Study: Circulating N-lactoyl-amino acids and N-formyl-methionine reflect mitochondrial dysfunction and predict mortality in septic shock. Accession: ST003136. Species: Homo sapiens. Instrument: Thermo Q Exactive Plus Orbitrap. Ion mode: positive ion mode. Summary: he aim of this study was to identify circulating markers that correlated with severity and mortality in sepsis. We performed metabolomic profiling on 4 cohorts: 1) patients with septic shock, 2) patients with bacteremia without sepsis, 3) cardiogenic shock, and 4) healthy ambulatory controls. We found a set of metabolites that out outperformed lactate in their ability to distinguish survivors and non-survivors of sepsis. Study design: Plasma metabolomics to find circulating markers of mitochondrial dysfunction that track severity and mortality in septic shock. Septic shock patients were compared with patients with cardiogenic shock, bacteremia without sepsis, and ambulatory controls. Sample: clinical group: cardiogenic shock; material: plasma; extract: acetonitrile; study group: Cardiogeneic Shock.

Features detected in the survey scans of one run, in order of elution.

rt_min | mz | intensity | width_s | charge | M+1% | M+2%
6.56 | 782.568 | 3.8e4 | 7 | - | - | -
6.56 | 93.021 | 3.7e4 | 18 | - | - | -
6.56 | 280.858 | 3.6e4 | 5 | - | - | -
6.56 | 228.232 | 3.5e4 | 17 | - | - | -
6.56 | 129.102 | 3.5e4 | 15 | - | - | -
6.58 | 143.118 | 8.6e5 | 8 | 1 | 7 | -
6.58 | 114.066 | 4.1e5 | 18 | 1 | 7 | -
6.58 | 75.055 | 3.0e5 | 7 | - | - | -
6.58 | 93.065 | 1.6e5 | 22 | - | - | -
6.58 | 231.098 | 1.5e5 | 6 | - | - | -
6.58 | 310.113 | 1.4e5 | 4 | - | - | -
6.58 | 90.055 | 1.3e5 | 19 | - | - | -
6.58 | 120.066 | 1.2e5 | 21 | - | - | -
6.58 | 97.040 | 1.1e5 | 22 | - | - | -
6.58 | 426.801 | 1.0e5 | 7 | - | - | -
6.58 | 300.844 | 9.6e4 | 7 | - | - | -
6.58 | 322.825 | 8.1e4 | 6 | - | - | -
6.58 | 420.793 | 7.5e4 | 6 | - | - | -
6.58 | 134.118 | 6.3e4 | 21 | - | - | -
6.58 | 98.071 | 6.1e4 | 18 | - | - | -
6.58 | 166.086 | 6.0e4 | 19 | - | - | -
6.58 | 285.119 | 5.6e4 | 12 | - | - | -
6.58 | 540.742 | 5.1e4 | 6 | - | - | -
6.58 | 546.751 | 4.7e4 | 6 | - | - | -
6.58 | 137.071 | 4.6e4 | 16 | - | - | -
6.58 | 217.107 | 4.3e4 | 15 | - | - | -
6.58 | 149.056 | 4.2e4 | 10 | - | - | -
6.58 | 375.150 | 4.1e4 | 6 | - | - | -
6.60 | 122.081 | 6.1e5 | 18 | - | - | -
6.60 | 246.923 | 2.5e5 | 10 | - | - | -
6.60 | 306.852 | 2.5e5 | 7 | - | - | -
6.60 | 180.894 | 1.8e5 | 10 | - | - | -
6.60 | 180.087 | 1.3e5 | 8 | - | - | -
6.60 | 247.129 | 5.8e4 | 7 | - | - | -
6.60 | 448.783 | 5.2e4 | 7 | - | - | -
6.60 | 286.140 | 5.2e4 | 7 | - | - | -
6.62 | 241.129 | 1.4e5 | 4 | - | - | -
6.66 | 143.081 | 8.0e5 | 6 | - | - | -
6.66 | 75.947 | 4.2e5 | 6 | - | - | -
6.66 | 145.097 | 2.9e5 | 8 | - | - | -
